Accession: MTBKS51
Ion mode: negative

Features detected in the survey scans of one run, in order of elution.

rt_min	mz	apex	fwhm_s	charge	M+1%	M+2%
15.01	174.866	2.6e1	16	-	-	-
15.02	112.988	2.9e1	7	-	-	-
15.02	407.267	9.1e0	5	-	-	-
15.03	132.870	1.2e1	3	-	-	-
15.03	168.838	1.0e1	3	-	-	-
15.03	343.717	7.1e0	5	-	-	-
15.04	234.820	1.9e1	4	-	-	-
15.04	210.821	1.3e1	6	-	-	-
15.04	170.835	1.2e1	4	-	-	-
15.04	172.872	1.0e1	9	-	-	-
15.04	274.788	1.8e1	5	-	-	-
15.05	216.856	3.4e1	5	-	-	-
15.05	274.792	2.5e1	5	-	-	-
15.05	201.857	1.9e1	13	-	-	-
15.06	293.182	3.0e1	5	-	-	-
15.06	299.775	1.8e1	5	-	-	-
15.07	267.792	1.0e1	6	-	-	-
15.07	735.499	9.1e0	4	-	-	-
15.09	101.933	3.5e1	28	-	-	-
15.09	208.826	2.0e1	6	-	-	-
15.09	637.158	1.2e1	5	-	-	-
15.09	135.897	1.1e1	4	-	-	-
15.11	263.168	1.3e1	3	-	-	-
15.12	172.864	1.4e1	2	-	-	-
15.13	299.780	1.3e1	4	-	-	-
15.14	123.902	1.5e1	8	-	-	-
15.15	290.787	1.7e1	5	-	-	-
15.15	433.326	1.6e1	3	-	-	-
15.15	457.324	1.2e1	6	-	-	-
15.15	141.922	9.7e0	11	-	-	-
15.15	197.857	1.8e1	4	-	-	-
15.15	272.784	1.5e1	3	-	-	-
15.17	183.859	1.8e1	16	-	-	-
15.18	308.751	2.1e1	4	-	-	-
15.18	234.820	1.8e1	4	-	-	-
15.19	274.792	3.3e1	5	-	-	-
15.19	713.177	2.2e1	5	-	-	-
15.20	208.829	2.0e1	4	-	-	-
15.20	102.933	1.7e1	5	-	-	-
15.21	290.792	2.0e1	4	-	-	-
15.21	283.777	1.5e1	4	-	-	-
15.23	433.329	8.5e0	3	-	-	-
15.24	485.286	3.6e1	7	-	-	-
15.24	135.894	1.4e1	4	-	-	-
15.26	325.182	3.5e1	3	-	-	-
15.26	145.930	1.0e1	3	-	-	-
15.27	1003.328	6.5e0	3	-	-	-
15.30	123.906	2.0e1	7	-	-	-
15.31	344.859	9.1e0	4	-	-	-
15.31	591.253	3.6e1	2	-	-	-
15.31	201.859	3.2e1	10	-	-	-
15.31	300.774	1.3e1	5	-	-	-
15.32	421.237	1.9e1	4	-	-	-
15.33	141.922	1.2e1	4	-	-	-
15.33	190.865	1.0e1	4	-	-	-
15.34	457.319	3.2e1	4	-	-	-
15.34	217.856	2.0e1	5	-	-	-
15.34	376.710	1.5e1	5	-	-	-
15.34	197.862	1.4e1	3	-	-	-
15.35	325.186	3.6e1	16	-	-	-
15.35	465.341	1.3e1	4	-	-	-
15.35	297.781	1.2e1	5	-	-	-
15.36	176.859	1.6e1	13	-	-	-
15.36	234.824	1.5e1	6	-	-	-
15.37	383.709	1.1e1	5	-	-	-
15.37	272.789	2.2e1	6	-	-	-
15.38	112.985	3.5e1	26	-	-	-
15.39	374.714	1.7e1	6	-	-	-
15.39	486.282	1.2e1	4	-	-	-
15.40	118.927	3.6e1	15	-	-	-
15.41	457.311	3.0e1	4	-	-	-
15.41	112.987	2.8e1	4	-	-	-
15.41	274.790	2.6e1	6	-	-	-
15.41	135.897	1.1e1	6	-	-	-
15.42	113.926	3.1e1	4	-	-	-
15.42	587.535	1.1e1	3	-	-	-
15.43	169.875	1.3e1	4	-	-	-
15.44	310.749	1.6e1	7	-	-	-
15.45	465.333	1.5e1	6	-	-	-
15.45	213.869	1.1e1	4	-	-	-
15.46	406.275	2.9e1	13	-	-	-
15.47	713.182	2.8e1	20	-	-	-
15.47	376.716	1.4e1	6	-	-	-
15.47	241.794	1.1e1	11	-	-	-
15.48	272.792	2.9e1	3	-	-	-
15.48	290.786	2.4e1	13	-	-	-
15.48	123.898	1.3e1	4	-	-	-
15.48	114.935	3.4e1	5	-	-	-
15.48	236.820	1.2e1	5	-	-	-
15.48	189.853	9.5e0	4	-	-	-
15.49	118.920	2.4e1	5	-	-	-
15.49	102.935	1.9e1	3	-	-	-
15.50	374.716	2.2e1	4	-	-	-
15.50	197.856	1.5e1	6	-	-	-
15.53	234.822	2.1e1	3	-	-	-
15.53	141.925	1.5e1	10	-	-	-
15.53	174.867	3.2e1	20	-	-	-
15.55	628.452	1.4e1	3	-	-	-
15.56	376.722	1.4e1	5	-	-	-
15.57	374.710	2.5e1	4	-	-	-
15.57	135.897	1.6e1	5	-	-	-
15.58	485.277	3.5e1	12	-	-	-
15.58	276.793	1.7e1	4	-	-	-
15.58	214.858	1.3e1	5	-	-	-
15.59	627.452	2.8e1	5	-	-	-
15.59	383.708	1.5e1	5	-	-	-
15.61	114.935	3.4e1	3	-	-	-
15.62	218.857	8.2e0	4	-	-	-
15.62	212.818	7.1e0	7	-	-	-
15.63	234.820	2.4e1	5	-	-	-
15.63	283.778	1.9e1	3	-	-	-
15.64	102.936	2.5e1	6	-	-	-
15.64	381.276	2.5e1	6	-	-	-
15.64	308.744	2.3e1	5	-	-	-
15.64	198.864	2.1e1	7	-	-	-
15.64	613.399	1.3e1	5	-	-	-
15.64	457.324	1.4e1	4	-	-	-
15.64	278.784	9.1e0	4	-	-	-
15.64	815.470	8.2e0	5	-	-	-
15.66	184.868	2.2e1	7	-	-	-
15.66	190.858	1.3e1	8	-	-	-
15.66	488.626	1.2e1	6	-	-	-
15.67	258.793	1.0e1	3	-	-	-
15.67	693.528	8.1e0	3	-	-	-
15.68	201.855	3.4e1	7	-	-	-
15.68	358.725	1.2e1	8	-	-	-
15.68	284.787	1.1e1	9	-	-	-
15.68	297.793	1.0e1	6	-	-	-
15.69	135.893	1.2e1	8	-	-	-
15.69	202.855	1.2e1	6	-	-	-
15.70	627.425	2.0e1	5	-	-	-
15.70	383.705	1.3e1	10	-	-	-
15.70	228.858	6.8e0	5	-	-	-
15.70	114.936	3.5e1	21	-	-	-
15.70	376.708	1.7e1	5	-	-	-
15.70	120.902	8.1e0	4	-	-	-
15.73	142.937	1.2e1	8	-	-	-
15.74	274.792	3.5e1	14	-	-	-
15.75	169.876	1.6e1	7	-	-	-
15.75	925.220	2.4e1	4	-	-	-
15.75	197.860	1.5e1	6	-	-	-
15.75	172.871	1.0e1	6	-	-	-
15.76	210.823	1.8e1	5	-	-	-
15.76	714.178	1.6e1	10	-	-	-
15.76	410.680	8.1e0	5	-	-	-
15.77	374.712	1.6e1	7	-	-	-
15.77	126.931	1.0e1	5	-	-	-
15.78	293.178	3.0e1	3	-	-	-
15.78	312.746	1.0e1	5	-	-	-
15.79	325.184	3.0e1	8	-	-	-
15.79	697.495	1.7e1	3	-	-	-
15.79	123.906	9.6e0	3	-	-	-
15.81	705.452	1.9e1	5	-	-	-
15.81	260.795	6.1e0	3	-	-	-
15.82	406.270	3.0e1	5	-	-	-
15.82	210.817	1.4e1	5	-	-	-
15.83	255.235	2.1e1	5	-	-	-
15.83	403.168	1.5e1	5	-	-	-
15.83	487.620	6.1e0	4	-	-	-
15.84	283.781	1.9e1	7	-	-	-
15.84	183.856	1.3e1	7	-	-	-
15.85	627.454	1.2e1	4	-	-	-
15.86	114.934	3.1e1	4	-	-	-
15.86	409.273	3.0e1	5	-	-	-
15.86	713.183	2.4e1	3	-	-	-
15.86	925.207	1.8e1	5	-	-	-
15.86	263.167	1.6e1	9	-	-	-
15.87	466.346	1.0e1	4	-	-	-
15.88	763.569	1.9e1	3	-	-	-
15.90	406.265	3.1e1	7	-	-	-
15.90	218.826	2.6e1	4	-	-	-
15.91	683.516	2.0e1	3	-	-	-
15.91	376.718	1.0e1	4	-	-	-
15.91	341.725	8.8e0	4	-	-	-
15.91	174.867	1.9e1	9	-	-	-
15.91	162.838	7.9e0	4	-	-	-
15.92	339.194	1.4e1	6	-	-	-
15.93	512.600	1.1e1	4	-	-	-
15.94	234.819	3.6e1	5	-	-	-
15.94	713.188	2.6e1	5	-	-	-
15.94	925.245	2.1e1	7	1	62	-
15.94	381.175	2.1e1	6	-	-	-
15.94	189.856	1.1e1	4	-	-	-
15.95	453.348	3.1e1	5	-	-	-
15.95	407.267	9.8e0	6	-	-	-
15.95	385.715	7.1e0	5	-	-	-
15.96	197.854	2.0e1	6	-	-	-
15.96	374.724	1.7e1	5	-	-	-
15.97	272.792	2.2e1	5	-	-	-
15.97	763.575	2.7e1	4	-	-	-
15.97	701.517	1.4e1	4	-	-	-
15.97	627.426	1.3e1	8	-	-	-
15.97	208.823	1.2e1	6	-	-	-
15.98	144.921	3.0e1	5	-	-	-
15.98	684.542	1.9e1	5	-	-	-
15.99	293.178	3.2e1	7	-	-	-
15.99	455.354	5.1e0	5	-	-	-
16.00	888.685	8.1e0	4	-	-	-
16.01	308.752	2.2e1	3	-	-	-
16.02	169.872	1.4e1	4	-	-	-
